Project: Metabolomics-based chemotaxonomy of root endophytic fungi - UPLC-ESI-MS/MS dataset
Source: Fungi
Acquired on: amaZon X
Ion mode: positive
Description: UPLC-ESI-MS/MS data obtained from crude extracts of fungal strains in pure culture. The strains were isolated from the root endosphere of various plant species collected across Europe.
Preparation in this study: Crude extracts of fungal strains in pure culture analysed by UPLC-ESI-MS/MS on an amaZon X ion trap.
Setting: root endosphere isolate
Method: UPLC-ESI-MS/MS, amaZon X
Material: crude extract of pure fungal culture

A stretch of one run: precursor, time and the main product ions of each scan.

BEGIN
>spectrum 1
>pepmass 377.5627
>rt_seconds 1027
m/z  Intensity
157.094  5
183.107  10
185.153  6
195.121  8
197.165  8
199.180  7
209.205  5
211.154  5
213.138  10
223.177  6
225.171  7
227.144  7
237.170  6
251.173  35
252.156  13
253.177  25
269.243  12
279.179  5
283.242  17
293.191  100
294.192  20
295.218  6
297.225  13
307.212  24
308.273  5
309.282  5
311.252  5
335.210  7
END

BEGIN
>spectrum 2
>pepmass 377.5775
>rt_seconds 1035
m/z  Intensity
155.125  5
171.117  5
183.158  8
185.116  5
197.062  9
199.161  4
209.157  4
211.110  6
213.156  7
223.130  5
227.193  7
237.170  6
239.195  6
251.176  42
252.235  12
253.197  23
254.195  6
265.156  5
269.204  10
279.157  7
283.239  19
293.214  100
294.180  19
297.231  15
307.230  22
309.237  5
321.196  6
335.270  7
END

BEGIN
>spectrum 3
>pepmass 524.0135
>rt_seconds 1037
m/z  Intensity
211.203  13
229.092  14
231.216  77
233.170  13
246.206  14
248.215  67
250.210  100
270.273  13
279.178  13
283.142  27
356.235  14
396.389  36
409.185  26
411.484  14
452.428  13
465.375  53
480.230  20
480.416  26
482.048  17
482.448  71
482.704  18
483.446  19
496.314  23
505.482  19
506.489  54
508.452  100
509.409  39
520.996  31
END

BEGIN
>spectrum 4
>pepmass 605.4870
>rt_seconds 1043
m/z  Intensity
266.096  36
297.149  30
302.022  22
327.005  29
341.242  22
378.118  24
402.288  30
433.233  25
435.239  33
439.119  17
442.272  19
465.178  17
470.866  20
489.109  21
518.368  23
563.122  38
574.336  36
581.517  20
582.337  24
586.581  82
587.238  31
587.434  24
588.405  23
589.325  21
590.709  23
595.523  29
596.243  20
605.481  100
END

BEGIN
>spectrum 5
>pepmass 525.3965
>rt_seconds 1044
m/z  Intensity
175.200  9
231.204  41
248.207  58
249.278  14
250.283  78
251.210  14
270.277  49
271.306  24
276.089  15
283.275  24
300.235  12
304.166  12
327.178  30
346.235  12
375.235  9
428.351  9
465.391  16
481.428  19
482.454  41
483.299  10
484.495  16
497.414  16
506.471  100
507.246  29
507.540  19
508.435  67
509.363  36
523.434  17
END

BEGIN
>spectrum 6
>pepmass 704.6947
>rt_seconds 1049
m/z  Intensity
232.107  10
283.271  7
324.900  4
350.167  62
351.170  16
368.177  11
391.336  4
423.283  7
442.353  4
477.310  19
478.465  7
504.332  5
510.866  5
521.835  5
563.502  44
564.480  13
573.453  5
577.291  100
578.291  47
579.312  6
660.306  4
679.916  5
684.644  46
685.545  16
686.381  13
687.579  10
690.164  12
702.479  11
END

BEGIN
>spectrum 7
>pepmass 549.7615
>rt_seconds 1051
m/z  Intensity
294.292  100
295.085  21
295.365  22
311.225  19
313.347  26
365.272  20
392.311  15
416.215  17
420.367  29
438.057  16
462.385  23
492.271  27
495.554  21
502.912  26
503.125  15
503.463  27
508.202  26
508.580  15
515.194  16
527.856  21
528.100  16
528.541  31
530.221  20
530.621  18
531.338  21
532.429  25
533.346  28
540.616  18
END

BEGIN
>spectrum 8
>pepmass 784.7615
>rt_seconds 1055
m/z  Intensity
502.280  24
522.326  20
541.241  24
598.434  21
599.323  38
601.415  26
705.442  19
721.464  45
722.428  32
735.237  17
740.144  27
763.372  33
763.613  23
764.862  17
765.356  26
766.471  23
767.389  23
768.148  24
777.545  24
778.493  71
778.754  22
779.164  22
779.628  100
780.491  58
780.777  24
781.217  17
781.429  24
782.561  22
END

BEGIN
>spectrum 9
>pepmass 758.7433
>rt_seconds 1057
m/z  Intensity
450.127  3
502.239  5
503.251  5
573.511  4
574.481  9
575.488  13
576.444  18
577.473  6
615.411  3
675.747  4
691.213  4
732.771  3
736.026  3
736.524  20
737.536  28
738.538  100
739.526  51
740.502  11
750.598  3
751.551  9
752.477  9
752.715  3
753.463  12
754.527  8
754.808  5
755.150  4
755.546  9
756.573  4
END

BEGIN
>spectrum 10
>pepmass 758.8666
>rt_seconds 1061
m/z  Intensity
326.371  4
459.054  4
478.096  4
497.669  4
575.532  11
576.448  17
577.444  6
588.127  6
594.944  4
615.516  5
618.553  5
619.534  6
635.334  5
642.259  6
674.272  4
682.486  5
713.579  4
716.080  6
737.449  38
738.505  100
739.459  61
740.468  14
741.461  5
752.528  4
753.620  10
754.288  5
755.456  9
756.633  4
END

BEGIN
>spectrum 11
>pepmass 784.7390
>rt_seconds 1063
m/z  Intensity
511.299  46
522.321  19
526.230  18
575.574  17
597.503  27
599.523  71
621.642  20
697.563  23
703.271  22
721.466  44
722.458  92
723.377  20
739.176  35
758.645  28
759.768  33
762.826  19
763.491  33
764.336  24
764.641  18
766.891  18
767.481  27
777.371  18
778.579  100
779.637  49
780.467  70
780.804  19
781.528  53
782.492  28
END

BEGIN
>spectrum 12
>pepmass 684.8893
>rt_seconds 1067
m/z  Intensity
282.314  5
283.307  1
429.127  1
630.620  3
648.597  9
649.670  4
666.062  2
666.650  100
667.616  52
668.600  12
END

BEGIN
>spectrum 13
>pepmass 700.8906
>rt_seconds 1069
m/z  Intensity
282.333  3
300.288  1
442.365  2
601.363  1
646.503  3
647.622  3
664.602  14
665.625  9
680.770  2
682.643  100
683.571  46
684.593  7
END

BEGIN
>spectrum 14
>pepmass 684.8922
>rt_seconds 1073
m/z  Intensity
230.114  1
282.325  5
384.341  1
426.470  1
428.113  1
429.002  3
431.091  1
456.473  1
625.168  1
631.596  1
648.606  12
649.370  1
649.673  3
666.611  100
667.611  56
668.305  3
668.573  12
END

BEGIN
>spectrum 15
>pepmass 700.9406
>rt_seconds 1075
m/z  Intensity
282.315  3
406.451  2
474.337  1
571.898  1
601.448  2
602.336  2
635.671  1
646.475  4
664.596  14
665.575  8
672.131  1
681.610  2
681.883  1
682.597  100
683.601  56
684.235  1
684.524  9
684.748  1
END

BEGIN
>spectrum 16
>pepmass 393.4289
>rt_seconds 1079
m/z  Intensity
174.074  14
199.082  8
211.142  15
215.018  9
223.258  6
241.119  7
250.164  6
251.104  31
252.154  7
254.237  10
266.261  7
267.132  26
268.143  100
269.186  60
270.210  12
279.212  7
291.195  6
293.233  6
309.197  10
310.196  7
311.217  13
334.117  9
335.246  19
336.348  6
375.365  11
375.869  6
376.263  31
377.331  17
END

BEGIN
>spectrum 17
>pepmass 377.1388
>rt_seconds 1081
m/z  Intensity
157.159  12
159.106  14
171.136  7
183.182  10
185.097  10
195.104  9
197.099  16
209.105  9
211.223  9
223.187  6
226.131  6
235.071  6
237.203  10
241.159  6
249.119  18
250.132  20
251.126  100
252.205  13
253.178  24
269.225  14
281.236  6
283.193  16
293.179  43
294.049  8
296.142  7
305.210  6
307.200  13
361.174  8
END

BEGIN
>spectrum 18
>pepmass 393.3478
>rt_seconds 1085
m/z  Intensity
132.053  5
155.053  4
199.110  10
211.067  6
213.080  7
214.107  4
215.224  4
229.108  5
241.095  7
249.099  6
251.107  23
253.093  4
266.154  6
267.151  20
268.191  100
269.174  53
291.153  7
293.153  5
307.300  6
309.236  11
310.243  8
334.156  6
335.248  18
336.189  4
375.246  12
376.292  21
377.280  8
379.282  10
END

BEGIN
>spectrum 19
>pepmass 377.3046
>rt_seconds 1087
m/z  Intensity
133.144  7
155.077  12
157.044  19
159.147  18
167.117  7
171.050  18
183.062  10
185.139  20
197.086  9
199.191  9
213.189  7
226.164  11
237.147  6
249.147  19
250.107  8
251.156  100
252.205  33
253.136  17
279.203  8
283.212  10
284.209  6
293.213  44
294.205  6
305.222  7
307.160  11
311.297  8
335.147  7
361.193  8
END

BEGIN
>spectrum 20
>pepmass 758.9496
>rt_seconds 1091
m/z  Intensity
266.959  43
344.135  46
451.179  21
548.632  46
565.928  21
568.082  39
575.427  85
579.130  26
588.173  100
589.212  44
604.836  33
667.647  21
697.709  74
698.709  22
699.227  37
702.197  26
703.978  28
704.968  21
711.727  24
712.505  21
713.107  33
713.937  20
717.927  58
725.779  20
727.522  31
739.098  23
739.562  37
740.373  31
END

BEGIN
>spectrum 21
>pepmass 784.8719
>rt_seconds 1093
m/z  Intensity
383.334  18
455.209  15
458.720  19
511.264  35
593.915  100
594.766  24
640.742  14
667.833  18
684.568  23
685.368  31
686.475  21
706.061  17
708.991  20
723.786  16
724.775  16
725.335  15
726.152  21
735.491  16
736.584  16
737.719  35
739.339  21
756.180  22
764.962  18
766.057  16
766.431  17
767.338  38
778.647  56
781.835  15
END

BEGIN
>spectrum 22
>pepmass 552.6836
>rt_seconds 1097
m/z  Intensity
326.192  16
361.827  100
362.854  66
433.964  16
455.163  31
469.974  16
472.322  29
473.307  12
473.845  19
474.860  13
479.862  13
490.458  25
490.968  13
491.295  38
491.693  15
492.045  22
492.525  22
492.687  16
493.092  20
493.442  12
494.216  30
496.375  15
497.495  15
498.214  28
512.796  20
522.693  37
523.109  14
526.054  15
END

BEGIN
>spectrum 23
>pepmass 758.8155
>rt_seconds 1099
m/z  Intensity
492.501  23
566.648  25
567.858  21
578.478  30
588.193  100
590.197  27
657.367  31
657.784  20
682.876  31
692.022  30
696.742  21
697.747  59
698.858  86
699.853  28
700.553  33
711.207  23
713.463  29
715.368  37
734.960  18
735.246  22
736.586  36
739.364  19
740.730  38
741.282  19
742.053  26
746.741  27
749.397  67
751.398  29
END

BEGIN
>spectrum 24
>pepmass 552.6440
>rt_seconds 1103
m/z  Intensity
244.136  23
245.089  12
326.171  11
359.807  13
361.851  100
362.856  34
450.178  18
452.281  24
453.805  11
455.266  37
471.148  11
482.129  11
490.947  12
491.509  17
492.076  44
492.599  16
493.022  25
493.371  14
493.728  19
494.264  29
495.106  15
497.080  11
497.490  15
511.117  11
524.501  11
524.889  12
525.511  15
531.816  17
END

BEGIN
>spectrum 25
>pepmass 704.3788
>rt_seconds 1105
m/z  Intensity
350.121  21
351.033  10
367.959  7
376.834  5
477.287  7
478.272  6
563.289  18
563.603  6
564.553  8
577.246  100
578.259  16
595.846  14
599.990  5
641.897  10
643.843  7
646.834  6
658.025  6
658.401  6
658.979  11
663.162  11
674.947  18
681.028  8
685.226  9
686.028  7
686.767  5
697.919  5
701.053  5
701.642  7
END

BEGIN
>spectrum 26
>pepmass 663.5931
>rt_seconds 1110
m/z  Intensity
263.084  5
333.147  5
334.123  10
337.135  7
454.036  5
473.179  5
490.381  7
492.064  5
495.277  14
496.146  8
520.770  7
523.491  6
524.716  8
538.105  6
551.292  52
552.315  22
553.285  11
564.056  5
607.298  100
608.321  48
616.116  4
637.343  4
640.648  5
641.866  4
642.340  5
645.097  7
647.393  20
648.418  4
END

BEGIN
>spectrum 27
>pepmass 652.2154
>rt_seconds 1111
m/z  Intensity
244.147  47
268.116  10
361.928  9
381.147  7
440.154  100
549.001  10
552.700  99
553.505  14
553.747  24
570.724  9
571.776  9
572.700  11
573.138  9
573.930  12
574.340  7
574.930  8
575.543  9
594.147  8
607.784  12
613.925  9
634.022  9
635.001  9
636.009  9
637.604  18
638.157  12
638.548  26
639.439  9
643.898  15
END

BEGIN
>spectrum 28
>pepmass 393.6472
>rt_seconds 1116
m/z  Intensity
173.061  9
209.139  9
211.097  17
215.117  13
223.088  10
228.075  8
251.213  28
252.218  16
265.230  13
267.178  45
268.150  100
269.106  51
269.286  12
279.195  8
309.258  15
311.258  8
321.114  8
334.103  10
335.192  15
336.232  8
337.257  11
349.221  10
372.116  8
375.284  18
376.309  43
377.328  23
383.868  9
387.228  9
END

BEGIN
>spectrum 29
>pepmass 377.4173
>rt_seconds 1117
m/z  Intensity
142.036  9
143.036  11
155.120  21
157.122  16
159.143  10
160.209  7
171.110  14
197.015  14
199.100  13
211.047  5
227.245  5
228.272  6
237.209  7
251.193  100
252.180  19
253.149  8
255.140  7
283.273  6
293.157  20
293.316  14
294.212  8
295.193  8
297.058  6
306.185  9
307.175  8
358.116  7
358.652  7
361.242  8
END

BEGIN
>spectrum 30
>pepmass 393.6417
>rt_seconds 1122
m/z  Intensity
155.110  6
176.991  7
199.161  6
211.078  7
213.105  5
224.077  5
242.139  6
249.164  12
251.121  19
253.151  7
254.022  5
266.204  10
267.151  18
268.150  100
269.138  52
270.154  5
281.219  4
283.240  6
294.121  6
314.303  6
335.068  9
335.311  4
365.178  5
375.106  7
375.338  8
376.334  21
377.060  5
377.289  15
END

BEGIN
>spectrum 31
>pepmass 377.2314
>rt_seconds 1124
m/z  Intensity
155.127  7
157.082  12
159.137  8
171.091  16
183.133  3
185.056  10
186.119  5
197.066  19
211.103  5
226.150  5
237.115  3
238.173  5
239.075  7
249.158  5
250.087  12
251.129  100
252.096  11
253.209  16
263.147  4
271.178  4
278.269  3
279.103  12
284.237  7
293.194  33
294.272  5
308.250  11
357.272  5
361.238  6
END

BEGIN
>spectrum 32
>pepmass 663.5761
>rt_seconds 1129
m/z  Intensity
300.022  5
334.165  14
470.022  8
473.978  5
492.974  6
495.254  20
496.252  6
498.137  5
509.928  9
535.465  5
548.616  5
551.224  52
552.268  17
552.913  9
569.852  7
597.909  6
607.332  100
608.299  23
609.279  7
622.506  6
634.772  6
638.615  5
639.327  10
640.678  5
643.180  6
647.301  13
648.547  8
661.555  5
END

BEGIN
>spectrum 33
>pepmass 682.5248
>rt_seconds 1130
m/z  Intensity
210.138  100
228.168  34
384.272  19
450.116  14
460.352  16
475.803  20
548.775  16
555.257  70
561.854  27
568.620  16
573.123  21
584.053  16
587.428  19
589.241  17
620.304  16
624.275  28
634.760  21
635.678  13
636.056  15
653.178  13
654.256  14
657.053  14
657.867  23
659.803  18
661.795  18
663.496  14
664.687  22
670.522  28
END

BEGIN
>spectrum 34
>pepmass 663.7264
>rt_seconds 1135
m/z  Intensity
334.198  9
337.078  6
412.150  10
493.073  7
495.104  18
498.303  12
523.151  7
523.527  14
527.772  6
538.149  8
549.237  7
551.298  78
552.236  27
552.898  8
553.300  6
557.866  8
564.897  6
571.772  8
607.339  100
607.853  12
608.337  42
609.178  6
609.483  15
615.774  11
617.746  8
637.323  9
643.866  6
647.381  11
END

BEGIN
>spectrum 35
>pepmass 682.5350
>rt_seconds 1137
m/z  Intensity
209.023  20
210.143  100
215.178  28
229.160  50
230.145  28
314.928  21
328.147  21
341.192  21
427.178  36
455.385  57
472.783  72
473.326  76
496.992  23
502.991  29
550.116  20
555.296  23
556.347  22
589.990  27
602.380  20
620.116  23
620.742  25
622.434  33
624.363  26
634.696  28
654.366  25
655.992  50
663.466  55
664.366  25
END

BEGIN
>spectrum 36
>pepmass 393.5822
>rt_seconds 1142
m/z  Intensity
133.178  6
173.043  9
197.084  13
199.113  5
211.022  9
215.251  8
241.178  8
244.209  6
249.155  6
251.121  13
252.069  10
253.058  7
265.147  7
267.159  31
268.202  100
269.205  78
270.138  8
283.337  5
309.104  6
310.086  10
323.303  6
335.172  33
337.331  6
354.209  6
375.295  9
375.849  6
376.301  39
377.304  8
END

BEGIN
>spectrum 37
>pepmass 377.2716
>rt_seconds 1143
m/z  Intensity
128.115  11
141.957  6
157.141  11
163.116  12
171.079  17
185.146  8
195.132  43
196.114  8
240.082  6
251.072  100
252.209  23
253.141  4
277.177  8
279.207  21
283.097  19
283.241  14
293.256  63
294.239  17
305.053  17
307.105  2
310.079  3
341.053  11
END

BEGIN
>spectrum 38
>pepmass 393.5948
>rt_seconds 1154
m/z  Intensity
143.085  11
172.021  8
197.130  21
199.075  24
201.146  10
212.271  14
215.235  15
226.147  9
249.177  14
250.236  12
251.251  11
252.265  7
253.240  5
260.303  13
265.115  8
266.147  8
267.197  26
268.149  100
268.933  22
269.175  40
279.804  23
296.084  17
297.241  13
305.209  9
308.116  11
336.212  8
377.370  17
378.085  9
END

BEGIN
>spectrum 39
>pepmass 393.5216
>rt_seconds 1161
m/z  Intensity
179.053  5
192.116  5
198.990  4
199.180  11
200.084  6
201.115  4
211.059  11
212.021  6
213.191  7
223.115  4
225.224  6
229.209  11
236.116  8
241.146  6
251.152  12
253.084  5
267.108  26
268.119  100
269.200  28
295.174  12
311.240  5
323.241  12
335.105  9
337.053  10
349.334  6
375.272  18
375.685  4
391.787  6
END

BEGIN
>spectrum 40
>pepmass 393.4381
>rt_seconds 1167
m/z  Intensity
149.084  5
165.113  6
169.145  3
177.116  9
197.053  9
199.022  7
201.096  9
212.239  12
213.082  4
227.083  4
229.172  2
235.168  14
251.235  23
252.078  14
253.239  6
263.079  2
267.197  30
268.133  100
269.134  1
271.147  5
291.210  8
293.146  3
309.210  3
315.148  3
335.252  32
375.305  4
376.303  13
384.022  8
END
